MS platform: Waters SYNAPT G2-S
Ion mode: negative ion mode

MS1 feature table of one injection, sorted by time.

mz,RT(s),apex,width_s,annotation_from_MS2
181.072,42,1.0e4,25,
179.056,46,1.4e5,24,
165.041,46,2.1e4,20,
101.024,46,3.2e3,12,
308.097,46,2.2e3,24,
111.009,51,2.0e5,20,
173.009,51,3.9e4,20,
129.019,51,1.9e4,32,
175.025,51,1.5e4,13,
124.007,51,1.1e4,17,
124.991,51,6.6e3,20,
351.055,51,4.4e3,13,
383.117,51,4.3e3,13,
255.984,51,3.9e3,13,
166.018,51,3.5e3,13,
261.027,51,3.0e3,17,
127.052,51,2.0e3,17,
115.004,51,1.8e3,13,
182.996,51,1.8e3,17,
119.035,51,1.8e3,17,
133.051,51,1.6e3,37,
216.909,54,3.5e4,17,
336.858,54,6.0e3,12,
194.927,54,5.9e3,13,
125.024,54,3.8e3,17,
218.905,54,2.9e3,17,
472.781,54,2.8e3,17,
456.808,54,2.5e3,17,
205.035,54,2.3e3,48,
194.960,54,2.2e3,12,
247.839,54,2.2e3,17,
358.840,54,2.0e3,20,
191.019,59,3.9e5,20,
310.968,59,1.7e4,20,
430.918,59,4.1e3,12,
130.998,59,3.1e3,20,
341.898,59,2.0e3,15,
405.027,63,2.1e4,16,
332.950,63,1.1e4,16,
188.986,63,9.4e3,12,
427.008,63,8.1e3,16,
435.956,63,4.6e3,16,
348.923,63,3.4e3,16,
442.982,63,3.4e3,20,
524.977,63,3.3e3,16,
448.990,63,3.0e3,12,
363.880,63,2.6e3,16,
442.003,63,2.5e3,15,
452.899,63,2.3e3,16,
151.026,63,2.1e3,16,
457.939,63,2.0e3,16,
464.964,63,1.8e3,12,
354.932,63,1.7e3,20,
199.941,63,1.7e3,20,
227.997,66,6.5e4,20,
128.035,66,6.0e3,20,
148.040,66,4.0e3,20,
347.946,66,2.5e3,15,
387.016,66,2.5e3,15,
240.051,71,5.5e3,25,
383.117,71,5.3e3,16,
249.007,71,4.9e3,20,
342.043,71,4.2e3,16,
233.012,71,2.9e3,20,
220.976,71,2.2e3,20,
188.056,71,1.8e3,16,
222.991,74,6.8e4,16,
221.066,74,2.1e4,16,
218.996,74,1.1e4,21,
189.040,74,8.9e3,16,
176.981,74,4.2e3,16,
180.066,74,3.0e3,16,
365.134,74,2.2e3,23,
342.940,74,1.9e3,25,
225.062,79,5.3e4,16,
197.067,79,4.2e4,16,
260.022,79,3.9e4,16,C9H10NO6S-
263.022,79,1.9e4,16,
282.004,79,1.3e4,16,
147.030,79,6.7e3,16,
154.062,79,4.9e3,16,
301.055,79,3.6e3,25,
214.017,79,3.5e3,16,
190.965,79,2.8e3,16,
168.030,79,1.9e3,28,
140.046,79,1.9e3,13,
289.054,79,1.8e3,20,
192.981,82,2.0e4,16,
191.002,82,4.8e3,16,
324.071,87,2.1e4,12,
232.028,87,1.3e4,15,
188.986,87,1.1e4,15,
188.002,87,1.1e4,15,
161.045,87,3.3e3,15,
328.045,87,3.2e3,15,
198.040,87,2.8e3,25,
167.035,87,2.5e3,15,
234.002,87,1.9e3,23,
392.058,87,1.9e3,12,
202.017,91,2.3e3,20,
280.028,91,1.9e3,16,
182.045,94,1.6e4,20,
204.981,94,1.4e4,15,
197.045,94,1.4e4,20,
138.056,94,1.0e4,15,
180.053,94,8.4e3,15,
144.067,94,6.2e3,15,
142.051,94,4.2e3,32,
137.024,94,3.8e3,15,
319.066,99,1.9e4,16,
215.103,99,6.4e3,12,
230.049,99,6.2e3,12,
341.048,99,4.3e3,20,
181.036,102,2.8e5,16,
383.118,102,2.3e4,16,
138.031,102,1.3e4,16,
219.077,102,1.9e3,21,
315.071,107,6.8e3,17,
141.019,107,4.4e3,20,
329.049,107,2.8e3,28,
216.033,107,2.0e3,28,
299.034,107,1.9e3,17,
227.997,110,5.1e5,17,
165.042,110,1.6e5,13,
274.002,110,1.3e5,25,C9H8NO7S-
295.984,110,1.8e4,12,
197.045,110,1.4e4,17,
108.021,110,4.6e3,20,
264.053,110,2.8e3,13,
381.037,110,2.7e3,32,
243.991,110,2.3e3,13,
206.997,115,2.1e5,15,
233.012,115,6.5e4,20,
258.007,115,4.8e4,15,
148.040,115,2.3e4,28,
377.144,115,2.2e4,12,
220.976,115,1.6e4,15,
355.088,115,1.4e4,20,
241.976,115,1.4e4,12,
359.053,115,1.3e4,17,
191.056,115,7.1e3,15,
162.022,115,5.1e3,32,
249.063,115,4.2e3,25,
301.055,115,2.9e3,24,
178.051,115,2.9e3,24,
307.048,115,2.5e3,25,
198.077,115,2.3e3,28,
379.157,115,2.2e3,37,
213.042,115,1.8e3,12,
445.097,115,1.8e3,12,
161.045,115,1.7e3,15,
159.066,115,1.6e3,20,
195.052,119,7.0e5,12,
242.013,119,7.5e4,12,
218.997,119,7.2e4,17,C7H7O6S-
137.024,119,5.3e4,17,
303.072,119,4.4e4,17,
278.070,119,3.9e4,12,
147.066,119,2.2e4,17,
232.976,119,2.0e4,17,
357.081,119,7.4e3,29,
249.007,119,7.3e3,20,
153.019,119,7.2e3,17,
277.002,119,5.2e3,17,
139.040,119,5.0e3,17,
262.986,119,4.3e3,17,
124.016,119,3.0e3,37,
407.028,119,2.6e3,12,
189.077,119,2.6e3,20,
167.047,119,2.2e3,15,
260.023,119,1.8e3,29,
333.082,119,1.8e3,20,
355.064,119,1.8e3,44,
387.092,119,1.6e3,20,
324.072,122,3.6e5,16,
246.991,122,2.0e5,16,C8H7O7S-
261.007,122,4.4e4,20,
167.035,122,3.2e4,16,
179.057,122,2.4e4,16,
343.066,122,2.1e4,16,
279.098,122,1.7e4,16,
175.025,122,1.4e4,57,
193.035,122,1.4e4,16,
113.025,122,1.3e4,25,
363.164,122,1.1e4,32,
123.045,122,9.4e3,16,
337.150,122,8.2e3,20,
329.086,122,7.3e3,12,
160.040,122,6.6e3,16,
286.039,122,6.3e3,20,
427.123,122,6.1e3,12,
153.056,122,5.0e3,29,
267.097,122,4.9e3,24,
274.039,122,4.4e3,12,
367.066,122,4.0e3,16,
284.125,122,3.9e3,17,
282.989,122,3.7e3,16,
389.108,122,3.2e3,20,
359.098,122,3.2e3,16,
373.113,122,3.1e3,20,
